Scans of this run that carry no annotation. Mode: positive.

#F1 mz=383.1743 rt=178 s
m/e       Relative
-------------------
93.038    83
95.014    221
107.052   113
119.053   110
121.072   127
133.074   98
144.063   83
159.091   84
161.075   124
173.109   115
325.132   83
339.180   211
341.195   146
383.174   1000

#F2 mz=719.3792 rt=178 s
m/e       Relative
-------------------
243.118   103
297.132   79
325.130   120
339.146   59
353.162   417
354.169   406
355.174   98
369.157   142
370.162   53
371.173   1000
372.177   207
373.189   345
374.193   70
375.204   75

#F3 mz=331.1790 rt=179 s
m/e       Relative
-------------------
105.038   942
107.054   737
119.055   934
131.057   687
133.072   1000
135.052   804
143.058   689
145.074   929
149.070   789
157.075   833
161.072   878
171.093   741
177.068   967
183.093   750

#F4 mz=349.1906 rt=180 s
m/e       Relative
-------------------
105.038   833
107.054   830
119.056   962
131.056   825
133.073   868
135.052   619
142.051   691
143.059   883
145.074   1000
157.074   626
159.056   580
161.070   506
177.068   536
183.095   626

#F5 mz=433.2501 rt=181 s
m/e       Relative
-------------------
95.052    52
117.040   29
121.036   27
131.056   28
183.093   39
311.151   39
341.194   64
357.145   31
373.190   39
373.223   226
377.210   28
403.198   32
431.198   82
433.248   1000

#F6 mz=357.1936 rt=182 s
m/e       Relative
-------------------
93.035    55
95.051    72
105.040   59
119.054   56
121.071   78
133.072   73
143.058   65
149.072   55
157.075   92
175.049   56
313.199   68
355.177   623
355.214   187
357.193   1000

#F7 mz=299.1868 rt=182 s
m/e       Relative
-------------------
105.038   626
107.054   563
119.055   895
131.058   451
133.073   807
143.058   435
145.074   1000
147.091   644
149.070   436
157.075   755
159.090   538
169.078   417
175.089   521
183.092   417

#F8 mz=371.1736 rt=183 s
m/e       Relative
-------------------
173.073   65
175.052   65
243.118   51
271.113   85
325.129   72
325.166   130
329.197   83
337.164   55
339.145   128
353.160   68
354.171   69
369.160   119
369.192   110
371.173   1000

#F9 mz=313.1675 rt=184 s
m/e       Relative
-------------------
93.035    97
105.038   131
119.055   101
131.057   86
133.073   105
145.073   88
157.075   122
159.054   101
159.091   98
163.051   91
195.095   135
225.111   88
282.229   1000
283.231   160

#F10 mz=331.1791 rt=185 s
m/e       Relative
-------------------
105.038   1000
119.055   546
121.070   413
131.056   540
133.073   465
135.052   486
143.058   467
145.074   575
149.070   586
157.075   614
161.071   417
173.073   416
177.068   514
183.094   441

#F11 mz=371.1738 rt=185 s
m/e       Relative
-------------------
169.075   82
173.035   115
188.023   151
243.121   193
257.095   106
271.111   120
325.166   208
327.144   280
339.144   187
341.160   87
354.166   138
355.176   102
369.160   362
371.173   1000

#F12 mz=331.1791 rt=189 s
m/e       Relative
-------------------
105.037   778
107.053   898
119.055   921
131.057   1000
133.073   757
135.052   921
145.074   979
149.069   732
157.076   760
159.091   725
161.073   657
171.093   740
175.089   632
183.095   795

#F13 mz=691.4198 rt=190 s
m/e       Relative
-------------------
313.202   241
314.205   52
355.178   171
355.213   72
356.182   42
357.194   1000
358.197   216
359.208   142
375.205   178
376.210   42

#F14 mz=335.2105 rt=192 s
m/e       Relative
-------------------
105.038   856
119.055   644
121.071   628
131.057   601
133.072   562
143.058   559
145.075   943
157.075   700
159.090   1000
171.094   659
183.094   923
185.110   653
213.144   611
225.145   793

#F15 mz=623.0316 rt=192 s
m/e       Relative
-------------------
331.942   73
351.951   50
353.946   42
393.962   158
413.969   103
415.966   101
455.983   165
457.978   43
475.988   164
477.986   308
540.004   795
541.006   97
558.014   213
623.032   1000

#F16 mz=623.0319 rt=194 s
m/e       Relative
-------------------
289.929   40
331.942   77
351.948   52
393.964   150
413.969   100
415.966   103
455.982   146
457.978   47
475.987   169
477.986   306
540.004   793
541.008   87
558.015   238
623.032   1000

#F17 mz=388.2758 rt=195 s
m/e       Relative
-------------------
58.026    52
121.070   72
145.075   70
147.014   64
163.050   90
177.068   68
188.093   66
193.090   57
260.149   59
313.127   67
342.231   1000
343.235   158
344.243   96
356.247   112

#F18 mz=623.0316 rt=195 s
m/e       Relative
-------------------
289.930   51
331.943   84
351.951   62
353.947   39
393.963   151
413.970   96
415.965   90
455.981   137
475.989   166
477.986   299
540.003   787
541.005   89
558.015   245
623.032   1000

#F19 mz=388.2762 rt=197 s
m/e       Relative
-------------------
81.035    192
119.055   188
133.074   162
163.050   208
169.078   160
185.111   169
187.090   171
299.111   190
313.131   300
342.231   1000
343.180   175
359.179   212
371.175   179
386.194   182

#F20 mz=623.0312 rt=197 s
m/e       Relative
-------------------
289.930   56
331.943   72
351.949   66
393.962   155
413.970   95
415.964   99
455.981   159
457.979   53
475.990   175
477.985   307
540.004   789
541.007   74
558.016   279
623.032   1000

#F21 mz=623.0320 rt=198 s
m/e       Relative
-------------------
289.929   64
331.942   96
351.949   65
393.962   171
413.969   110
415.965   108
455.981   155
457.980   62
475.988   190
477.984   314
540.003   903
541.008   86
558.015   285
623.031   1000

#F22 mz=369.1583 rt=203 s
m/e       Relative
-------------------
107.054   92
109.033   54
121.070   69
131.055   54
133.072   100
135.053   65
139.052   78
145.075   122
153.031   64
157.076   61
167.044   77
169.077   75
188.024   98
369.156   1000

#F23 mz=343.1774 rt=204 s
m/e       Relative
-------------------
105.038   13
119.055   8
121.072   8
133.073   8
135.089   7
145.074   8
149.069   8
157.075   10
159.092   8
191.048   8
197.112   9
325.202   8
341.197   10
343.177   1000

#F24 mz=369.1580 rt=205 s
m/e       Relative
-------------------
105.039   29
119.056   21
133.074   29
137.069   24
145.074   28
151.082   22
155.068   17
157.075   25
159.090   40
161.071   18
162.079   20
175.091   21
247.146   17
369.157   1000

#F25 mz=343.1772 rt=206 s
m/e       Relative
-------------------
105.036   40
107.054   29
109.033   26
119.055   34
121.070   22
131.057   33
137.031   18
145.072   22
157.077   38
161.072   19
183.094   20
187.123   21
341.197   63
343.177   1000

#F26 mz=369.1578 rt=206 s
m/e       Relative
-------------------
105.037   96
119.056   124
131.057   62
133.071   78
137.067   75
145.074   101
149.072   72
151.086   82
159.053   74
173.110   67
203.084   61
339.144   70
353.162   70
369.158   1000

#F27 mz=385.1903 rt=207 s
m/e       Relative
-------------------
133.074   88
135.050   77
143.056   73
145.073   100
146.077   78
169.076   72
173.111   84
299.109   127
313.126   119
325.171   100
327.150   94
353.161   132
383.191   91
385.190   1000

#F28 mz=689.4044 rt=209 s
m/e       Relative
-------------------
339.182   117
341.199   66
343.215   63
353.162   37
355.178   771
356.182   216
357.193   1000
358.197   195
359.209   125
371.176   40
373.192   88
689.402   33

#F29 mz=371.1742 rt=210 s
m/e       Relative
-------------------
105.036   192
107.053   152
131.057   160
143.059   164
157.077   141
160.060   232
169.078   133
177.069   254
271.116   143
311.149   205
339.182   132
369.158   223
369.194   167
371.174   1000

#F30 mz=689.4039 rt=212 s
m/e       Relative
-------------------
355.178   171
356.181   34
357.193   1000
358.197   180

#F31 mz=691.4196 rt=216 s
m/e       Relative
-------------------
343.213   40
355.178   182
356.182   56
357.194   1000
358.198   240
359.206   69
373.190   47

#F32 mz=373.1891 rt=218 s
m/e       Relative
-------------------
105.037   150
107.054   116
117.039   134
131.056   149
133.073   135
147.090   104
157.075   119
159.055   114
343.177   136
353.161   117
355.175   102
371.173   402
371.206   239
373.190   1000

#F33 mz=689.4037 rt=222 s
m/e       Relative
-------------------
160.061   36
311.149   210
312.154   43
325.166   50
339.182   37
353.162   45
355.178   520
356.182   120
357.194   1000
358.197   193

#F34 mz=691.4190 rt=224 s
m/e       Relative
-------------------
160.061   57
311.149   115
339.180   38
341.196   34
343.215   45
353.161   47
355.177   268
356.181   96
357.194   1000
358.197   259
359.208   121
371.208   39
373.189   78
373.223   34

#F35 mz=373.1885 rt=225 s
m/e       Relative
-------------------
131.056   97
143.057   124
145.072   205
159.056   96
159.090   124
175.085   111
247.913   107
257.100   241
325.131   111
339.149   157
355.177   175
371.173   332
371.207   448
373.190   1000

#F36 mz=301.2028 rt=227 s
m/e       Relative
-------------------
93.035    585
105.038   1000
107.054   676
119.055   937
121.072   704
131.057   733
133.073   878
143.059   605
145.074   839
147.054   639
159.092   802
161.070   672
171.093   537
175.089   573

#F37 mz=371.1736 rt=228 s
m/e       Relative
-------------------
95.051    121
157.074   72
159.088   103
183.096   70
188.019   69
203.048   69
311.147   98
325.130   1000
326.130   108
339.145   310
353.162   95
355.180   88
369.195   283
371.174   577

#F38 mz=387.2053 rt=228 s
m/e       Relative
-------------------
107.053   194
133.070   146
157.075   154
185.108   168
188.023   201
191.087   141
311.148   554
312.153   140
325.165   260
339.188   169
341.164   189
355.174   451
385.189   557
387.205   1000

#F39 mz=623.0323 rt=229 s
m/e       Relative
-------------------
289.930   55
331.943   85
351.949   57
393.962   163
413.971   112
415.964   115
455.982   153
457.978   53
475.989   176
477.985   320
540.004   866
541.006   86
558.014   268
623.032   1000

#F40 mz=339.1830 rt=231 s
m/e       Relative
-------------------
91.018    131
93.036    88
95.052    95
105.036   141
107.055   105
119.056   113
121.073   131
133.073   90
145.074   122
147.089   191
157.075   109
173.109   90
175.089   107
339.182   1000

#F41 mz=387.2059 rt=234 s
m/e       Relative
-------------------
124.991   158
285.168   860
286.171   104
387.205   1000

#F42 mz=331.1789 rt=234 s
m/e       Relative
-------------------
105.037   741
107.055   619
119.055   1000
131.056   514
133.073   768
135.052   560
145.074   699
147.054   657
149.070   521
157.075   623
159.090   504
165.065   527
171.092   524
177.068   758

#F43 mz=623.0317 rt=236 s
m/e       Relative
-------------------
290.913   40
331.942   79
351.950   45
393.962   160
413.970   103
415.966   95
455.983   154
457.979   46
475.988   161
477.984   307
540.003   822
541.006   86
558.014   249
623.032   1000

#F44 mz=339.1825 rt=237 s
m/e       Relative
-------------------
95.051    43
107.053   59
119.057   79
130.052   44
133.072   72
135.092   41
143.059   49
145.076   55
149.069   53
157.075   63
159.090   85
172.098   40
173.109   81
339.182   1000

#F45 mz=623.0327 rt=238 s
m/e       Relative
-------------------
289.929   58
331.943   97
351.949   60
393.963   175
413.967   103
415.966   98
455.982   150
457.978   47
475.988   183
477.985   290
540.004   810
541.007   77
558.015   251
623.032   1000

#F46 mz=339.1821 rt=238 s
m/e       Relative
-------------------
91.020    34
93.036    39
95.050    41
105.039   31
119.056   49
121.070   35
123.087   48
133.073   35
135.090   33
145.077   48
147.090   35
149.069   45
173.108   32
339.181   1000

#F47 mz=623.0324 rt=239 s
m/e       Relative
-------------------
289.930   59
331.942   104
351.948   72
393.963   161
413.969   119
415.964   125
455.983   150
457.979   41
475.991   181
477.983   306
540.003   868
541.004   96
558.013   299
623.031   1000

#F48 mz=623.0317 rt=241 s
m/e       Relative
-------------------
289.928   50
331.943   86
351.950   75
393.963   174
413.969   118
415.966   102
455.983   163
457.979   46
475.989   183
477.985   305
540.003   818
541.005   79
558.015   245
623.031   1000

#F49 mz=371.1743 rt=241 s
m/e       Relative
-------------------
119.055   325
131.058   316
143.057   245
152.117   149
155.057   156
159.093   169
171.093   215
189.064   214
247.914   163
267.096   149
271.113   207
341.165   214
353.161   327
369.193   1000

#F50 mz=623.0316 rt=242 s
m/e       Relative
-------------------
289.928   53
331.942   74
351.950   70
393.962   167
413.968   116
415.965   96
455.981   174
457.978   43
475.989   171
477.984   332
540.003   828
541.006   101
558.015   259
623.032   1000

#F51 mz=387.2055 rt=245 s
m/e       Relative
-------------------
124.991   264
285.168   961
286.172   153
327.182   44
387.206   1000

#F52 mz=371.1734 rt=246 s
m/e       Relative
-------------------
159.016   71
188.022   469
202.038   303
203.044   70
245.062   304
257.061   463
311.149   440
339.146   1000
340.149   210
353.162   97
354.170   97
357.157   58
369.197   101
371.173   260

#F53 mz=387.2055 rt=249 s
m/e       Relative
-------------------
124.992   178
185.109   30
203.085   48
273.133   74
285.169   374
286.173   83
311.186   49
327.148   29
327.182   58
355.176   85
357.193   35
370.202   91
385.190   223
387.206   1000

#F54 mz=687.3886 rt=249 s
m/e       Relative
-------------------
339.181   166
341.199   534
343.214   200
353.160   119
355.177   1000
356.181   269
357.194   448
359.208   108
369.158   134
369.193   106
371.174   201
371.210   392
373.224   160
387.206   166

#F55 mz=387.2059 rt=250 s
m/e       Relative
-------------------
105.037   15
124.991   167
159.093   15
171.091   14
285.167   405
286.170   41
327.181   16
341.166   26
357.166   23
357.192   24
359.175   23
369.194   18
385.189   97
387.205   1000

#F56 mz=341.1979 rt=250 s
m/e       Relative
-------------------
105.037   229
121.071   170
133.072   212
145.075   197
149.069   333
159.054   202
159.090   173
161.071   227
173.109   198
175.089   172
223.129   199
323.185   251
339.183   177
341.199   1000

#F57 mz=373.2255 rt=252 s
m/e       Relative
-------------------
105.037   31
119.055   38
161.071   33
169.076   35
371.210   992
373.225   1000

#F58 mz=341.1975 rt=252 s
m/e       Relative
-------------------
95.052    51
105.038   82
119.055   50
131.056   56
133.073   53
135.090   39
143.058   43
145.072   45
149.071   62
159.090   45
175.088   39
209.111   43
339.183   152
341.197   1000

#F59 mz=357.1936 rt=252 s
m/e       Relative
-------------------
105.036   30
143.060   25
145.074   30
159.094   24
161.071   26
171.097   23
173.074   27
175.089   26
181.081   26
327.178   25
339.179   38
355.176   254
355.217   61
357.193   1000

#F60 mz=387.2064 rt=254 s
m/e       Relative
-------------------
119.054   93
133.073   104
157.074   113
199.127   73
217.099   265
283.152   232
285.167   136
287.148   113
289.131   82
315.185   81
355.178   152
369.194   121
385.190   1000
387.205   946

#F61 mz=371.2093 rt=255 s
m/e       Relative
-------------------
91.020    65
95.052    53
119.054   100
121.034   52
121.070   55
133.073   69
145.075   53
217.102   146
283.156   82
289.130   60
327.183   62
355.178   167
369.193   558
371.210   1000

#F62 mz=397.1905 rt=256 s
m/e       Relative
-------------------
131.057   23
143.058   24
165.030   79
167.045   36
213.068   48
255.120   23
256.089   51
309.134   36
323.151   51
337.166   584
338.171   109
339.180   99
355.179   167
397.190   1000

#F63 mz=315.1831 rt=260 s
m/e       Relative
-------------------
105.038   847
107.053   660
119.055   1000
131.057   628
133.073   781
143.058   569
145.075   931
149.069   618
157.075   698
159.091   631
161.071   553
169.077   662
171.093   747
183.094   678

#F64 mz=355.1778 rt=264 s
m/e       Relative
-------------------
105.036   14
117.040   15
119.055   25
147.015   15
183.011   15
187.050   34
228.057   15
241.101   14
255.116   15
323.147   21
337.170   18
338.173   17
353.163   19
355.177   1000

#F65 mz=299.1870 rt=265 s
m/e       Relative
-------------------
93.036    701
105.037   945
107.053   873
119.055   975
121.071   635
131.057   650
133.074   683
143.058   911
145.075   1000
147.090   591
157.076   931
159.092   615
169.076   630
173.108   599

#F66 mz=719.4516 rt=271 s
m/e       Relative
-------------------
339.180   57
343.215   72
355.178   53
369.194   135
371.210   1000
372.213   250
373.190   58
373.223   156
385.225   71
387.205   60
399.206   95
400.211   65
401.216   57
403.238   155

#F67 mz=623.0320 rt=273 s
m/e       Relative
-------------------
331.942   93
351.952   74
353.946   46
393.963   191
413.968   109
415.965   118
455.982   162
457.980   73
475.989   197
477.985   306
540.003   832
541.007   97
558.016   257
623.032   1000

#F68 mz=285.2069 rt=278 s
m/e       Relative
-------------------
93.036    537
105.037   805
107.053   563
119.055   603
131.056   754
133.073   531
145.074   577
147.091   652
157.075   1000
159.092   731
169.077   474
171.093   705
185.110   689
283.191   473

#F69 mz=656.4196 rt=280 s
m/e       Relative
-------------------
301.203   49
331.184   44
337.094   42
337.167   128
338.178   33
339.182   39
341.198   1000
342.201   159
357.164   49
375.175   68
393.187   95

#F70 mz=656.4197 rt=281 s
m/e       Relative
-------------------
280.249   136
325.201   81
337.164   86
339.182   213
340.184   55
341.198   1000
342.202   170
343.210   47

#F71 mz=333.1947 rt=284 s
m/e       Relative
-------------------
91.021    231
105.038   454
107.054   403
119.055   275
121.071   276
133.072   280
145.074   288
149.070   330
157.074   274
159.091   267
163.087   218
165.066   1000
171.093   219
203.086   325

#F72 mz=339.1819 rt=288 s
m/e       Relative
-------------------
105.037   22
107.054   28
109.069   17
118.985   16
119.054   25
121.073   19
131.058   15
133.072   15
145.073   19
156.070   15
157.076   25
169.073   16
329.165   14
339.182   1000

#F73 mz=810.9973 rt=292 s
m/e       Relative
-------------------
299.188   149
317.199   134
373.160   269
391.171   155
494.283   446
494.785   286
495.288   244
503.289   210
503.790   142
652.389   1000
652.891   861
653.393   453
653.895   167
671.364   290

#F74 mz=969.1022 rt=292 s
m/e       Relative
-------------------
339.182   1000
340.186   173
357.194   182
358.197   32
494.283   86
494.785   52
503.288   52
503.790   30
652.389   410
652.891   348
653.392   168
653.894   60
655.397   81
671.364   31

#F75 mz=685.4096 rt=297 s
m/e       Relative
-------------------
339.184   48
355.178   30
369.194   1000
370.197   237
371.208   156
373.188   44

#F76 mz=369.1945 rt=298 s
m/e       Relative
-------------------
93.037    16
95.051    12
105.038   20
107.055   12
119.056   12
121.075   20
130.971   9
131.054   11
133.072   12
143.056   10
145.073   12
159.088   13
185.108   13
369.194   1000

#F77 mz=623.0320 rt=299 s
m/e       Relative
-------------------
331.941   58
351.949   49
393.963   154
395.956   47
413.970   71
415.966   96
455.983   142
457.978   49
475.989   143
477.984   287
540.004   783
541.006   103
558.016   238
623.032   1000

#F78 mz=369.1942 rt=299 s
m/e       Relative
-------------------
107.053   9
116.955   8
119.055   14
121.071   9
131.058   14
137.067   9
159.090   8
161.071   10
161.109   13
203.048   9
211.127   8
309.169   9
311.183   8
369.194   1000

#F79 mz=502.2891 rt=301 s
m/e       Relative
-------------------
91.020    133
93.035    106
105.039   115
107.053   189
119.055   195
121.071   98
131.056   144
133.073   192
145.075   95
203.158   131
204.163   107
269.210   104
361.264   1000
362.266   263

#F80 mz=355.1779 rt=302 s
m/e       Relative
-------------------
105.039   148
114.977   101
119.055   103
121.068   157
133.074   161
157.075   160
169.077   111
171.090   134
199.127   106
255.119   107
323.163   123
341.165   116
353.197   127
355.178   1000

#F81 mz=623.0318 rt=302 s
m/e       Relative
-------------------
289.930   49
331.943   82
351.950   74
393.962   157
413.968   100
415.965   77
455.983   142
457.979   43
475.989   164
477.986   312
540.003   808
541.006   88
558.014   237
623.031   1000

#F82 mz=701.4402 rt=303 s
m/e       Relative
-------------------
325.201   53
339.182   69
341.199   38
343.214   32
371.210   80
383.209   56
385.227   1000
386.230   235
387.206   134
388.210   30

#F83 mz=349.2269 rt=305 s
m/e       Relative
-------------------
131.057   507
133.072   517
145.074   601
157.075   521
159.092   705
169.078   400
171.093   553
183.094   689
185.109   464
197.111   431
199.127   390
225.144   1000
243.157   688
253.178   386

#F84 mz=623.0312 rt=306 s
m/e       Relative
-------------------
289.929   58
331.941   90
351.949   60
393.962   188
413.969   113
415.966   109
455.983   185
457.977   50
475.990   173
477.985   307
540.003   862
541.006   94
558.015   255
623.031   1000

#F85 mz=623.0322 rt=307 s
m/e       Relative
-------------------
289.929   67
331.942   99
351.950   75
393.963   209
413.970   131
415.966   134
455.980   145
457.980   57
475.989   187
477.985   350
540.004   845
541.007   94
558.015   259
623.032   1000

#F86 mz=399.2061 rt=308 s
m/e       Relative
-------------------
115.056   123
133.073   74
135.052   84
145.073   82
147.090   107
161.073   107
175.086   125
223.129   122
265.180   78
283.194   127
339.179   114
341.198   124
342.233   94
399.206   1000

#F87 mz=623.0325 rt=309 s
m/e       Relative
-------------------
289.929   56
331.942   74
351.952   63
393.964   140
413.969   100
415.966   104
455.983   134
457.978   53
475.989   154
477.986   314
540.004   785
541.010   87
558.014   264
623.033   1000

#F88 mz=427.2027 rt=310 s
m/e       Relative
-------------------
105.039   57
119.055   55
133.071   67
135.053   78
143.059   76
145.035   61
145.073   51
147.088   51
203.083   61
239.160   56
367.178   269
368.185   57
369.193   164
427.203   1000

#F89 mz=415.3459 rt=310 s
m/e       Relative
-------------------
70.027    202
97.042    40
113.040   53
115.056   1000
116.040   361
133.069   90
141.039   49
158.055   63
361.311   59
379.323   72
380.310   96
397.334   47
398.319   90
415.345   46

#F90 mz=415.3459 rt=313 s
m/e       Relative
-------------------
70.027    125
115.056   1000
116.039   258
133.070   69
158.056   65
361.311   61
362.316   38
379.322   48
380.307   142
397.336   58
398.318   92
415.346   62

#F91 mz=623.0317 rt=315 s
m/e       Relative
-------------------
289.929   54
311.187   48
331.943   88
351.950   63
393.963   191
413.969   114
415.965   99
455.982   192
475.989   173
477.986   349
540.003   870
541.005   89
558.016   295
623.031   1000

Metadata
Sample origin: Sarcophyton glaucum
Instrument: maXis
Preparation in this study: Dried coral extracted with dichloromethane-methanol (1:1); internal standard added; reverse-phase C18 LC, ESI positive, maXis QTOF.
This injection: extract: dichloromethane-methanol (1:1); material: soft coral tissue, dried; genotype: clade D; method: C18 reverse phase, ESI positive, maXis; latitude and longitude as deposited: 7.08 N, 134.26 E
Dataset: Sarcophyton coral samples from Palau
MassIVE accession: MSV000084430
